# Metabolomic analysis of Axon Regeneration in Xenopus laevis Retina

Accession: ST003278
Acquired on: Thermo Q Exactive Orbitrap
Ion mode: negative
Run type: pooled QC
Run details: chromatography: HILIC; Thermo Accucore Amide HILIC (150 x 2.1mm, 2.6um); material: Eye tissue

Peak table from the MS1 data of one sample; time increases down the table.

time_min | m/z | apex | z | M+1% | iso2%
10.52 | 162.8382 | 1.8e4 | - | - | -
10.52 | 119.0338 | 1.6e4 | 1 | 5 | -
10.52 | 188.9710 | 1.4e4 | - | - | -
10.52 | 180.9722 | 1.2e4 | - | - | -
10.52 | 92.0057 | 1.2e4 | - | - | -
10.52 | 127.0001 | 7.5e3 | - | - | -
10.52 | 164.8352 | 5.3e3 | - | - | -
10.52 | 93.0066 | 5.2e3 | - | - | -
10.52 | 82.9528 | 4.9e3 | - | - | -
10.52 | 256.9590 | 4.0e3 | - | - | -
10.52 | 105.9592 | 3.9e3 | - | - | -
10.52 | 202.9868 | 3.6e3 | - | - | -
10.52 | 128.9584 | 3.6e3 | - | - | -
10.52 | 92.9267 | 3.1e3 | - | - | -
10.52 | 218.0930 | 2.9e3 | - | - | -
10.52 | 140.9850 | 2.9e3 | - | - | -
10.52 | 421.2267 | 2.8e3 | - | - | -
10.52 | 158.9901 | 2.4e3 | - | - | -
10.52 | 212.9786 | 2.4e3 | - | - | -
10.52 | 89.0231 | 2.4e3 | - | - | -
10.52 | 107.9926 | 2.2e3 | - | - | -
10.52 | 173.0905 | 2.1e3 | - | - | -
10.52 | 189.9308 | 2.0e3 | - | - | -
10.52 | 209.0675 | 2.0e3 | - | - | -
10.52 | 142.9741 | 2.0e3 | - | - | -
10.52 | 318.9296 | 1.9e3 | - | - | -
10.52 | 204.9435 | 1.8e3 | - | - | -
10.52 | 332.9452 | 1.6e3 | - | - | -
10.52 | 96.9683 | 1.6e3 | - | - | -
10.52 | 244.9851 | 1.5e3 | - | - | -
10.52 | 96.9863 | 1.3e3 | - | - | -
10.52 | 114.9886 | 1.3e3 | - | - | -
10.52 | 141.0158 | 1.2e3 | - | - | -
10.52 | 789.4411 | 9.1e2 | - | - | -
10.52 | 400.9327 | 8.6e2 | - | - | -
10.52 | 386.9172 | 8.1e2 | - | - | -
10.52 | 186.1029 | 8.0e2 | - | - | -
10.52 | 178.9482 | 7.4e2 | - | - | -
10.52 | 209.0039 | 7.3e2 | - | - | -
10.52 | 166.8323 | 6.6e2 | - | - | -
10.54 | 234.9115 | 7.2e2 | - | - | -
10.72 | 132.8667 | 2.3e4 | - | - | -
10.72 | 157.8712 | 1.6e3 | - | - | -
10.75 | 188.9710 | 1.9e4 | - | - | -
10.75 | 82.9706 | 1.4e4 | - | - | -
10.75 | 134.8637 | 1.2e4 | - | - | -
10.75 | 102.9555 | 9.0e3 | - | - | -
10.75 | 208.9340 | 5.7e3 | - | - | -
10.75 | 218.0930 | 3.4e3 | - | - | -
10.75 | 104.9526 | 3.2e3 | - | - | -
10.75 | 178.9421 | 2.6e3 | - | - | -
10.75 | 106.0214 | 1.5e3 | - | - | -
10.75 | 96.9683 | 1.4e3 | - | - | -
10.75 | 84.9498 | 1.2e3 | - | - | -
10.75 | 137.0080 | 9.5e2 | - | - | -
10.75 | 159.9784 | 8.2e2 | - | - | -
10.75 | 386.9173 | 7.7e2 | - | - | -
10.75 | 87.7173 | 7.0e2 | - | - | -
10.75 | 228.9937 | 6.9e2 | - | - | -
10.81 | 298.9430 | 1.2e3 | - | - | -
10.81 | 178.0713 | 8.5e2 | - | - | -
10.86 | 162.8381 | 8.4e4 | 1 | 2 | 29
10.86 | 174.9552 | 6.3e4 | 1 | 3 | -
10.86 | 132.8667 | 4.2e4 | - | - | -
10.86 | 172.0871 | 3.6e4 | 1 | 10 | -
10.86 | 188.9710 | 3.3e4 | 1 | 3 | -
10.86 | 180.9723 | 2.8e4 | 1 | 4 | -
10.86 | 134.8637 | 2.6e4 | - | - | -
10.86 | 127.0001 | 2.5e4 | - | - | -
10.86 | 119.0338 | 2.3e4 | - | - | -
10.86 | 134.8649 | 1.8e4 | - | - | -
10.86 | 208.0641 | 1.5e4 | 1 | 12 | 30
10.86 | 242.9433 | 1.4e4 | - | - | -
10.86 | 248.9603 | 1.4e4 | - | - | -
10.86 | 164.9264 | 1.2e4 | - | - | -
10.86 | 136.8620 | 1.1e4 | - | - | -
10.86 | 170.8700 | 1.1e4 | - | - | -
10.86 | 190.9277 | 1.1e4 | - | - | -
10.86 | 256.9591 | 9.5e3 | - | - | -
10.86 | 128.9584 | 9.5e3 | - | - | -
10.86 | 202.9868 | 8.2e3 | - | - | -
10.86 | 204.9435 | 8.0e3 | - | - | -
10.86 | 172.8670 | 7.3e3 | - | - | -
10.86 | 140.9850 | 6.6e3 | - | - | -
10.86 | 194.9880 | 6.4e3 | - | - | -
10.86 | 262.9761 | 6.2e3 | - | - | -
10.86 | 421.2266 | 6.2e3 | 1 | 15 | -
10.86 | 158.9776 | 6.1e3 | - | - | -
10.86 | 158.8457 | 5.3e3 | - | - | -
10.86 | 235.0833 | 5.1e3 | - | - | -
10.86 | 178.9421 | 5.0e3 | - | - | -
10.86 | 170.9433 | 4.9e3 | - | - | -
10.86 | 210.9311 | 4.7e3 | - | - | -
10.86 | 180.8989 | 4.7e3 | - | - | -
10.86 | 129.9747 | 4.7e3 | - | - | -
10.86 | 316.9478 | 4.6e3 | - | - | -
10.86 | 119.9458 | 4.4e3 | - | - | -
10.86 | 136.8608 | 4.0e3 | - | - | -
10.86 | 166.9234 | 4.0e3 | - | - | -
10.86 | 130.9562 | 3.8e3 | - | - | -
10.86 | 170.8323 | 3.8e3 | - | - | -
10.86 | 330.9636 | 3.7e3 | - | - | -
10.86 | 232.9144 | 3.6e3 | - | - | -
10.86 | 218.9629 | 3.5e3 | - | - | -
10.86 | 189.9309 | 3.4e3 | - | - | -
10.86 | 146.9649 | 3.4e3 | - | - | -
10.86 | 270.9749 | 3.3e3 | - | - | -
10.86 | 196.9463 | 3.2e3 | - | - | -
10.86 | 238.9314 | 3.1e3 | - | - | -
10.86 | 310.9310 | 2.8e3 | - | - | -
10.86 | 146.9375 | 2.8e3 | - | - | -
10.86 | 184.8857 | 2.8e3 | - | - | -
10.86 | 186.8828 | 2.7e3 | - | - | -
10.86 | 161.8415 | 2.7e3 | - | - | -
10.86 | 318.9296 | 2.6e3 | - | - | -
10.86 | 203.9466 | 2.6e3 | - | - | -
10.86 | 166.8323 | 2.5e3 | - | - | -
10.86 | 142.9741 | 2.4e3 | - | - | -
10.86 | 264.9343 | 2.3e3 | - | - | -
10.86 | 324.9467 | 2.3e3 | - | - | -
10.86 | 168.8353 | 2.3e3 | - | - | -
10.86 | 332.9454 | 2.2e3 | - | - | -
10.86 | 194.9146 | 2.1e3 | - | - | -
10.86 | 218.9593 | 2.0e3 | - | - | -
10.86 | 172.8294 | 2.0e3 | - | - | -
10.86 | 114.0162 | 2.0e3 | - | - | -
10.86 | 141.0158 | 1.9e3 | - | - | -
10.86 | 258.9157 | 1.9e3 | - | - | -
10.86 | 164.9466 | 1.8e3 | - | - | -
10.86 | 344.9792 | 1.7e3 | - | - | -
10.86 | 172.9404 | 1.7e3 | - | - | -
10.86 | 121.9429 | 1.6e3 | - | - | -
10.86 | 164.9561 | 1.6e3 | - | - | -
10.86 | 384.9353 | 1.6e3 | - | - | -
10.86 | 116.9713 | 1.5e3 | - | - | -
10.86 | 179.9019 | 1.5e3 | - | - | -
10.86 | 146.9602 | 1.4e3 | - | - | -
10.86 | 332.9220 | 1.4e3 | - | - | -
10.86 | 182.8959 | 1.4e3 | - | - | -
10.86 | 398.9509 | 1.4e3 | - | - | -
10.86 | 306.9190 | 1.3e3 | - | - | -
10.86 | 246.9302 | 1.3e3 | - | - | -
10.86 | 325.1843 | 1.2e3 | - | - | -
10.86 | 214.1345 | 1.2e3 | - | - | -
10.86 | 304.9140 | 1.2e3 | - | - | -
10.86 | 466.9385 | 1.1e3 | - | - | -
10.86 | 338.9622 | 1.1e3 | - | - | -
10.86 | 240.9284 | 1.0e3 | - | - | -
10.86 | 311.1688 | 9.6e2 | - | - | -
10.86 | 160.9145 | 9.6e2 | - | - | -
10.86 | 192.9281 | 9.5e2 | - | - | -
10.86 | 142.9807 | 9.3e2 | - | - | -
10.86 | 135.0747 | 9.0e2 | - | - | -
10.86 | 257.9189 | 8.4e2 | - | - | -
10.86 | 168.9885 | 8.0e2 | - | - | -
10.86 | 240.9813 | 7.6e2 | - | - | -
10.86 | 169.8730 | 7.5e2 | - | - | -
10.88 | 105.9592 | 4.3e3 | - | - | -
10.88 | 138.8590 | 1.0e3 | - | - | -
10.91 | 105.0181 | 1.7e4 | - | - | -
10.91 | 265.1479 | 8.6e2 | - | - | -
10.98 | 160.8411 | 3.7e4 | - | - | -
10.98 | 162.8381 | 3.4e4 | - | - | -
10.98 | 140.9850 | 3.4e3 | - | - | -
10.98 | 120.0371 | 9.6e2 | - | - | -
11.09 | 87.7160 | 6.8e2 | - | - | -
11.11 | 789.4228 | 7.0e2 | - | - | -
11.14 | 80.9735 | 2.8e4 | - | - | -
11.14 | 160.8411 | 2.2e4 | - | - | -
11.14 | 82.9705 | 8.7e3 | - | - | -
11.14 | 82.9528 | 3.8e3 | - | - | -
11.16 | 105.0180 | 2.7e4 | - | - | -
11.16 | 158.9901 | 2.0e3 | - | - | -
11.16 | 218.0930 | 1.8e3 | - | - | -
11.16 | 107.9926 | 1.6e3 | - | - | -
11.16 | 180.8988 | 1.4e3 | - | - | -
11.19 | 238.9314 | 1.5e3 | - | - | -
11.19 | 789.4698 | 7.9e2 | - | - | -
11.22 | 112.9844 | 1.0e5 | - | - | -
11.22 | 162.8381 | 3.5e4 | - | - | -
11.22 | 174.9552 | 2.6e4 | - | - | -
11.22 | 172.0871 | 2.1e4 | - | - | -
11.22 | 119.0338 | 1.9e4 | - | - | -
11.22 | 180.9723 | 1.4e4 | - | - | -
11.22 | 188.9710 | 1.3e4 | - | - | -
11.22 | 127.0001 | 1.1e4 | - | - | -
11.22 | 164.8352 | 1.1e4 | - | - | -
11.22 | 82.9706 | 9.3e3 | - | - | -
11.22 | 208.9340 | 9.2e3 | - | - | -
11.22 | 102.9556 | 8.6e3 | - | - | -
11.22 | 92.0057 | 7.7e3 | - | - | -
11.22 | 242.9433 | 5.8e3 | - | - | -
11.22 | 164.9263 | 5.2e3 | - | - | -
11.22 | 170.8699 | 5.0e3 | - | - | -
11.22 | 128.9584 | 4.4e3 | - | - | -
11.22 | 105.9592 | 4.3e3 | - | - | -
11.22 | 104.9526 | 3.8e3 | - | - | -
11.22 | 140.9850 | 3.6e3 | - | - | -
11.22 | 204.9435 | 3.6e3 | - | - | -
11.22 | 210.9311 | 3.3e3 | - | - | -
